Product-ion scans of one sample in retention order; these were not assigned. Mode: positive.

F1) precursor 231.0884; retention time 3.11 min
108.025:24 121.035:304 122.038:32 137.023:27 146.025:23 160.042:36 172.045:25 186.062:28 187.057:38 188.042:24 188.074:26 199.058:152 200.063:30 214.059:35 215.056:999 216.063:470 217.065:47 231.089:450

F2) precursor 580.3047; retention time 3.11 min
86.048:178 110.028:102 155.084:112 183.083:464 197.100:999 198.103:101 211.082:207 225.098:642 228.110:299 339.152:110 407.219:558 408.224:106 452.243:554 453.247:136 563.282:99 577.270:125 578.248:226 578.315:110

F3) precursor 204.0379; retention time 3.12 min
118.024:999 119.031:183 130.027:298 133.014:300 144.044:201 145.033:164 146.024:286 147.031:218 148.040:728 158.026:578 159.035:183 160.042:229 161.049:209 162.025:163 175.032:299 176.040:286 178.056:381 204.038:570

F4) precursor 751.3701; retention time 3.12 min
110.030:202 120.039:223 163.006:187 166.055:174 197.099:291 233.104:247 261.104:302 263.119:453 326.159:344 343.151:202 360.180:222 383.219:318 489.230:447 748.310:476 748.353:485 748.389:430 749.362:617 751.368:999

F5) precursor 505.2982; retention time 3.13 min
70.013:92 80.983:40 86.048:35 141.029:56 152.072:575 153.076:72 155.047:75 180.072:411 181.075:53 183.118:87 209.102:104 211.117:62 240.149:42 328.209:50 360.217:34 406.226:130 407.229:39 505.298:999

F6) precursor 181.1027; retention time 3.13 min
95.014:113 109.033:148 110.017:21 110.039:33 111.049:166 121.035:29 122.019:24 123.015:45 125.032:36 137.034:39 138.042:999 139.049:516 140.053:32 141.021:33 181.103:148

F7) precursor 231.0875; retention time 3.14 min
121.036:327 144.045:125 152.029:100 167.054:104 174.037:165 186.063:143 187.063:130 188.051:148 188.076:107 189.063:215 190.034:165 198.041:104 199.059:219 201.027:262 214.058:129 215.056:999 216.060:578 229.114:112

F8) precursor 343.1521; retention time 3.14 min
80.983:338 95.998:697 120.040:899 121.044:216 137.023:588 146.024:999 148.040:201 184.067:688 188.042:201 206.055:288 216.077:227 231.090:220 268.079:216 282.096:241 326.125:340 341.138:700 341.176:493 343.156:763

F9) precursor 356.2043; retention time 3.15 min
80.985:235 86.048:673 110.017:283 120.041:186 122.021:195 146.026:214 188.042:194 190.056:177 197.101:336 202.060:160 242.060:157 284.110:175 294.092:156 312.111:161 336.112:208 338.127:200 354.121:642 354.159:999

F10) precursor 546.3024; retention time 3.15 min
86.048:155 110.028:136 120.040:202 136.038:122 147.008:117 163.005:179 177.023:124 190.058:105 195.057:116 197.100:102 223.090:99 313.162:138 366.231:291 384.244:239 543.239:272 544.219:423 544.321:138 546.304:999

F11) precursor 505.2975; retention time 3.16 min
70.013:70 83.000:37 86.048:44 141.029:78 152.072:517 153.074:45 161.028:42 180.072:337 183.120:75 209.102:122 211.117:35 328.208:35 360.218:45 395.181:75 406.224:138 502.186:33 503.221:37 505.299:999

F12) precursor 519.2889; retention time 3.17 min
86.048:108 110.028:168 120.040:999 121.043:116 152.072:85 163.006:76 165.070:239 180.072:106 197.100:91 227.088:78 261.103:259 276.115:240 277.103:66 278.131:144 389.172:54 408.207:57 516.203:112 517.197:91

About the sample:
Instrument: impact HD
Preparation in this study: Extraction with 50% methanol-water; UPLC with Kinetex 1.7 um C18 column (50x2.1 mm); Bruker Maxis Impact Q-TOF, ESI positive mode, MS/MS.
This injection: time: day 4; run type: medium control; extract: 50% methanol in water; material: ground coffee culture extract
Project: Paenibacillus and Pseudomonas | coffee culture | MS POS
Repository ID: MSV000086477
